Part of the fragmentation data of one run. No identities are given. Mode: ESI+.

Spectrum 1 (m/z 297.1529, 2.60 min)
MZ	Abundance
297.1538	100
251.1796	8
237.1211	88
232.9287	5
195.1184	8
194.1152	71
86.0966	8
83.0217	7

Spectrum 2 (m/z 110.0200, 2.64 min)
MZ	Abundance
96.0094	9
87.0042	100
81.0702	5
77.9990	12
67.0545	12

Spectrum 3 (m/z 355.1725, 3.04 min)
MZ	Abundance
355.1725	100
337.1624	8
233.2263	6
124.0762	7
86.0966	12
70.0656	6

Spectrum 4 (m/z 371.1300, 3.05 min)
MZ	Abundance
291.1701	8
273.1602	6
167.0890	4
166.0864	100
148.0759	12
86.0967	6

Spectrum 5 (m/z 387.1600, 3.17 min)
MZ	Abundance
305.1858	13
290.1104	13
262.0759	5
245.1651	5
244.1060	8
208.0972	6
181.1054	6
180.1021	100
166.0864	12

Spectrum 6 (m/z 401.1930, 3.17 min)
MZ	Abundance
401.1921	100
364.2995	2
297.0909	2
269.2766	2
207.1121	2
107.0850	2
98.9261	2
86.0961	3
72.0808	2
70.0653	2

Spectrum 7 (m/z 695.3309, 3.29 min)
MZ	Abundance
331.1622	4
309.1817	11
305.1870	14
291.1714	14
180.1020	100
166.0869	4
126.0918	11

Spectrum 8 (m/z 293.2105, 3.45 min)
MZ	Abundance
293.2097	100
275.2009	65
168.1014	50
137.0964	41
107.0856	41
107.0493	50
105.0703	48
95.0855	52
81.0703	55
69.0703	43

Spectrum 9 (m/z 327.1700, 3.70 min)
MZ	Abundance
327.1700	14
203.0872	4
202.0839	100
148.0734	27

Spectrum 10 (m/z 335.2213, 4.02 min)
MZ	Abundance
335.2253	100
317.2127	47
289.2164	40
271.2054	69
254.2030	39
253.1951	40
210.1363	29
147.1172	30
121.1012	37
95.0858	37

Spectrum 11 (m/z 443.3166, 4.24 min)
MZ	Abundance
443.3217	100
425.3076	46
147.1170	41
145.1017	46
121.1015	42
109.1016	64
107.0857	52
95.0855	55
81.0701	74
69.0703	39

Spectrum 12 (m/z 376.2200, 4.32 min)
MZ	Abundance
376.2173	44
358.2074	55
357.2041	100
313.2103	10
250.1439	9

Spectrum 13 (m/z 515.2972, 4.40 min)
MZ	Abundance
515.2925	100
497.2875	29
458.4616	4
258.1688	4
166.0875	4
159.1151	4
113.1218	3

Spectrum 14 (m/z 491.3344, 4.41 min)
MZ	Abundance
491.3364	100
458.9008	4
187.1127	4
159.1174	5
121.1015	4
119.0854	5
109.1013	5
107.0858	5
102.0553	5
81.0705	5

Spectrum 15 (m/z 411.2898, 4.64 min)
MZ	Abundance
411.2860	100
393.2785	16
371.2203	18
197.1326	16
157.1014	17
113.0963	19
109.1013	18
107.0858	19
95.0857	26
81.0702	16

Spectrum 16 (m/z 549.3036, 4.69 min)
MZ	Abundance
549.3012	100
509.2220	2
424.2200	19
424.1693	2
329.3554	2
312.9510	2
259.1398	8
151.0734	2
140.0677	7
134.0962	3

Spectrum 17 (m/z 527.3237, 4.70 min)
MZ	Abundance
527.3309	62
467.3022	9
402.2387	25
388.2235	14
384.2288	34
370.2130	13
343.2223	9
342.2181	100
328.2032	13
217.1338	11

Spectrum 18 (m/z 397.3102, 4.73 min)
MZ	Abundance
397.3134	100
379.3009	38
357.2039	25
356.1924	34
355.1879	30
145.1014	32
133.1013	28
109.1016	44
95.0857	39
81.0702	25

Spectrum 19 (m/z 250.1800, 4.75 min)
MZ	Abundance
250.1782	100
209.1330	97
208.1245	5
195.1174	8
181.1015	4
107.0855	5
95.0856	4
81.0703	4

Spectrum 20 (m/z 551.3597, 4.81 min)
MZ	Abundance
259.1809	20
180.1023	80
134.0966	100
126.0914	4

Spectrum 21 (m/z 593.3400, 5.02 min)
MZ	Abundance
347.1602	22
303.1698	4
301.1556	7
300.1830	6
299.1748	19
259.1809	20
181.1057	6
180.1021	100
168.0657	5
136.1122	32

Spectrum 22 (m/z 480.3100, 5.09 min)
MZ	Abundance
462.3017	6
335.2382	13
92.0530	27
75.0266	100

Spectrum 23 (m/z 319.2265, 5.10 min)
MZ	Abundance
319.2246	57
301.2160	29
273.2213	100
255.2109	55
199.1485	12
163.1122	14
151.1121	25
147.1169	14
123.1169	13
109.1013	20

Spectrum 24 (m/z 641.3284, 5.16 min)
MZ	Abundance
349.1506	12
338.1530	4
337.1501	62
315.1678	19
224.0662	100
212.0661	37

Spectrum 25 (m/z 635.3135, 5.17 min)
MZ	Abundance
510.2263	12
456.2184	7
385.1443	6
367.1547	23
349.1441	100
343.1401	8
331.1361	20
242.0711	5
224.0598	19
180.1020	7

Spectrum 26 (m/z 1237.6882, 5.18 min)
MZ	Abundance
641.3306	7
619.3465	19
340.8877	5
337.1492	61
327.1679	19
315.1678	100
224.0663	90
212.0667	21
202.0840	62
148.0740	19

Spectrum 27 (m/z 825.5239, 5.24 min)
MZ	Abundance
436.2530	10
435.2487	100
413.2675	15

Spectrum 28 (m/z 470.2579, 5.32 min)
MZ	Abundance
448.2471	12
447.2422	100
429.2318	35
107.0856	6
80.9481	38

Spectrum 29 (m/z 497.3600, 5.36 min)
MZ	Abundance
445.3334	65
427.3239	100
350.3274	49
220.8841	45
149.8515	38
93.0701	61
69.9272	38
57.9720	34

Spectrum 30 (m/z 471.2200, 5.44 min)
MZ	Abundance
465.2519	5
448.2459	5
447.2422	10
436.2522	11
435.2488	100
413.2660	10
80.9481	55

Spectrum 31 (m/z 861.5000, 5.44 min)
MZ	Abundance
471.3082	9
471.2256	38
436.2529	12
435.2485	100
413.2665	17
80.9482	33

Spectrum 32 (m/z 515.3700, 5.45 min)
MZ	Abundance
515.3744	100
465.2527	11
447.2416	9
429.2326	3
363.2525	8
347.2562	3
345.2400	4
329.2474	3
253.2259	2
129.8336	2

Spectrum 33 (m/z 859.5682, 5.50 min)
MZ	Abundance
472.3126	12
471.3083	100
471.2080	22
469.2115	9
434.2381	18
433.2327	41
412.2552	12
411.2505	77
82.9451	29
80.9481	28

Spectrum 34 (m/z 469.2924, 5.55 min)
MZ	Abundance
469.2895	100
447.2379	2
446.2294	15
445.2266	20
433.2322	16
428.2174	8
427.2130	7
411.2519	2
81.0699	2
80.9481	46

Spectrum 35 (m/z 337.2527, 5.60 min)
MZ	Abundance
337.2483	100
319.2422	23
213.1644	9
209.1324	8
159.1173	18
147.1173	8
121.1012	9
109.1016	7
107.0857	8
95.0857	9

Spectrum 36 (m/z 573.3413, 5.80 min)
MZ	Abundance
573.3427	9
327.1681	31
315.1677	59
281.1619	4
202.0840	100
148.0735	22
146.0578	17

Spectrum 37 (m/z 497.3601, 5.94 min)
MZ	Abundance
497.3664	100
361.1746	53
346.1507	9
91.9117	13
72.9602	5

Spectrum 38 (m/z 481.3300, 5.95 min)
MZ	Abundance
481.3307	100
251.8470	3
184.0736	11
134.9665	3
116.0672	3
108.8993	3
104.1071	17
91.9109	3
90.0653	2
86.9846	3

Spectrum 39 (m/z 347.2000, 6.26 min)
MZ	Abundance
347.2049	57
299.2007	100
253.1949	42
197.1323	10
171.1179	10
145.1013	43
133.1009	9
131.0855	10
121.1014	25
107.0856	12

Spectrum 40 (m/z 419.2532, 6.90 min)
MZ	Abundance
419.2541	100
194.0717	3
165.0552	15
66.9939	2

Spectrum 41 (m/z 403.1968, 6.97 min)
MZ	Abundance
346.2417	14
345.2378	100
339.2200	12
321.2105	6
179.0040	4
80.9481	19

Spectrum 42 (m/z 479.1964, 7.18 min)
MZ	Abundance
438.3063	17
437.3032	36
344.2259	6
343.2224	100

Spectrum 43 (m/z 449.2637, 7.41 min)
MZ	Abundance
449.2626	100
299.8818	11
299.1964	27
151.0750	8
139.0966	7
51.0486	6

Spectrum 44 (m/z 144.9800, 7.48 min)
MZ	Abundance
144.9823	5
121.9662	100
103.9557	12
62.9295	19

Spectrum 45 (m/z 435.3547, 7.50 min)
MZ	Abundance
435.3564	100
370.4124	2
347.0041	2
342.0183	2
248.8524	2
55.9251	2

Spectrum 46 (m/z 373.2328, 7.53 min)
MZ	Abundance
373.2324	100
355.2633	9
293.2341	2
191.0289	5
149.0966	15
91.9144	3
91.9096	2
62.9821	3

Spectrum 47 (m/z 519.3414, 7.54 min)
MZ	Abundance
519.3429	100
451.3197	19
351.2278	37
229.0814	70
185.1679	6
163.9823	6
102.0546	7
95.0724	5
91.9134	11
62.9823	7

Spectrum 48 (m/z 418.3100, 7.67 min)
MZ	Abundance
418.3068	49
400.2957	16
205.1224	5
165.0913	100
164.0832	36

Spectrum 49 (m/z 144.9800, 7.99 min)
MZ	Abundance
144.9823	6
121.9662	100
103.9557	12
62.9295	19

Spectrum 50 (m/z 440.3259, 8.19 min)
MZ	Abundance
440.3261	100
412.4467	2
335.4057	2
305.2812	8
173.9179	2
158.0340	17
98.9321	2
90.9769	4
81.9800	2

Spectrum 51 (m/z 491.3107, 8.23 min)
MZ	Abundance
491.3112	100
395.4004	6
341.2429	25
215.8475	5
158.9651	6
141.0731	11
116.8890	5
90.9769	12
74.0192	5
55.9915	5

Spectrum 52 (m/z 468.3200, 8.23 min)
MZ	Abundance
468.3204	100
319.2614	20
319.2283	3
279.3250	2
213.0907	2
187.0366	5
172.0499	8
134.0709	2
128.9535	2

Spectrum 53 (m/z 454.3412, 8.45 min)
MZ	Abundance
454.3426	100
443.7414	4
305.2818	8
182.8960	5
172.0500	17
166.1732	4
145.1439	4

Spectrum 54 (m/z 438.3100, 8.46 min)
MZ	Abundance
438.3096	100
436.7881	8
303.2642	8
289.2499	31
241.9948	5
180.1407	6

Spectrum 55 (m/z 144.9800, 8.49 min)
MZ	Abundance
144.9824	6
121.9663	100
103.9557	11
62.9296	17

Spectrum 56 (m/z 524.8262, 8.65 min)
MZ	Abundance
332.3053	6
320.8645	33
252.8765	83
184.8890	100

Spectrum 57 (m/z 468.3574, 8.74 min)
MZ	Abundance
468.3578	100
305.2817	9
200.0042	2
186.0659	11
167.0039	2

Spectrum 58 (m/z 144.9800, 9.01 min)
MZ	Abundance
144.9823	5
121.9663	100
103.9557	12
62.9295	19

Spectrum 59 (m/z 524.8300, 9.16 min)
MZ	Abundance
320.8643	23
252.8771	57
197.8485	6
196.1124	5
184.8892	100
144.9586	5

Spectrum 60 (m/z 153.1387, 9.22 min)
MZ	Abundance
153.1389	100
135.9710	5
117.9598	10
112.0184	5
101.0118	4
100.0137	5
98.0074	27
90.0010	5
89.0020	47
88.0046	16

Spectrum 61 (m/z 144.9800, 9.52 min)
MZ	Abundance
144.9823	7
121.9663	100
103.9556	10
62.9295	18

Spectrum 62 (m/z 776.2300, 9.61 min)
MZ	Abundance
371.1025	21
359.0288	51
355.0703	86
299.0617	78
285.0095	56
225.0431	32
223.0641	32
167.0560	30
91.0575	100
73.0472	49

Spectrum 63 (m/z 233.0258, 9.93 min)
MZ	Abundance
147.0141	30
125.8281	6
104.0083	100
98.0640	5
87.9771	59
62.9825	5
51.0105	6

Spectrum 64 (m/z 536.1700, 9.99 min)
MZ	Abundance
344.9762	11
300.0625	11
299.0616	100
281.0511	11
263.9590	21
195.9709	18
167.0557	37
149.0454	18
91.0573	19
73.0473	11

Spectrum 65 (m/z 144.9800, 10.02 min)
MZ	Abundance
144.9824	6
121.9663	100
103.9557	11
62.9296	19

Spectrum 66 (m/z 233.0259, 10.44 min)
MZ	Abundance
147.0139	8
105.0033	10
104.0086	100
95.0585	5
91.0169	6
87.9772	51
71.0940	6

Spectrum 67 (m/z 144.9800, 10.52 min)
MZ	Abundance
144.9822	6
121.9662	100
103.9557	11
62.9295	17

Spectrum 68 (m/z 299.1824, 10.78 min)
MZ	Abundance
299.1831	100
253.1790	12
203.8698	7
162.9981	16
148.0015	7
63.0902	6

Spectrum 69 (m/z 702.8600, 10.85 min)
MZ	Abundance
395.4706	4
387.3763	4
362.9272	6
284.1784	5
226.9519	100
197.1488	4
190.0798	4
158.9641	52
90.9766	48

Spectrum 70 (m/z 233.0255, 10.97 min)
MZ	Abundance
181.0361	5
147.0146	18
145.0381	7
105.0038	8
104.0084	100
92.0236	5
87.9772	40
76.9444	4

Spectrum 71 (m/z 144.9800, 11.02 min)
MZ	Abundance
144.9822	6
121.9662	100
103.9556	12
62.9295	17

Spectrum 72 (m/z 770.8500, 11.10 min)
MZ	Abundance
539.4206	8
520.4267	9
341.1006	7
294.8519	8
236.0662	7
233.7893	7
226.9515	100
158.9645	65
149.0939	8
90.9766	51

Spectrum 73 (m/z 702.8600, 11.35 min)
MZ	Abundance
362.9283	9
329.9917	5
226.9518	100
158.9643	57
90.9768	59

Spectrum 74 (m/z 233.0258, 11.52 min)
MZ	Abundance
221.2124	6
185.1147	6
174.8135	6
147.0142	24
105.0038	12
104.0084	100
87.9772	49
86.0082	7
66.9013	5
55.0494	5

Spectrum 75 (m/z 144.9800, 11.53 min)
MZ	Abundance
144.9823	6
121.9663	100
103.9557	12
62.9295	17

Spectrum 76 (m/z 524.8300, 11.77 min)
MZ	Abundance
362.7708	5
320.8642	30
252.8767	81
198.2403	4
184.8891	100
158.9649	5
136.1024	4
58.9337	4

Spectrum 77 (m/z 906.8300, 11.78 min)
MZ	Abundance
362.9258	13
226.9520	100
158.9644	47
90.9768	40

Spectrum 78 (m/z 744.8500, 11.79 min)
MZ	Abundance
404.9129	5
336.9273	25
226.9520	5
200.9524	100
158.9641	5
90.9766	7
64.9779	51

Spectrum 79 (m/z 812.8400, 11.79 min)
MZ	Abundance
404.9158	8
336.9279	27
226.9512	8
200.9525	100
158.9643	8
90.9767	10
64.9779	52

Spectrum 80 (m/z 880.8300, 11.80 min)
MZ	Abundance
404.9156	11
336.9265	25
226.9525	11
200.9525	100
158.9647	8
90.9765	14
64.9779	46

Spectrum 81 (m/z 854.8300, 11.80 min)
MZ	Abundance
446.9030	12
378.9162	24
310.9279	49
242.9411	10
226.9520	10
200.9523	40
174.9534	100
158.9648	24
90.9769	26
64.9779	27

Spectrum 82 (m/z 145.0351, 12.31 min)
MZ	Abundance
126.9552	4
122.0193	100
121.9662	50
103.9557	5
102.9703	11
97.0076	7
84.9598	58
62.9295	8

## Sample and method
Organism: Rattus norvegicus
Acquired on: Q Exactive
Preparation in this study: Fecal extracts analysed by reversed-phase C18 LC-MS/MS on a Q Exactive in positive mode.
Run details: setting: normal light-dark cycle; material: feces; treatment: control diet
Data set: ONR Primary - Rat - fecal
Repository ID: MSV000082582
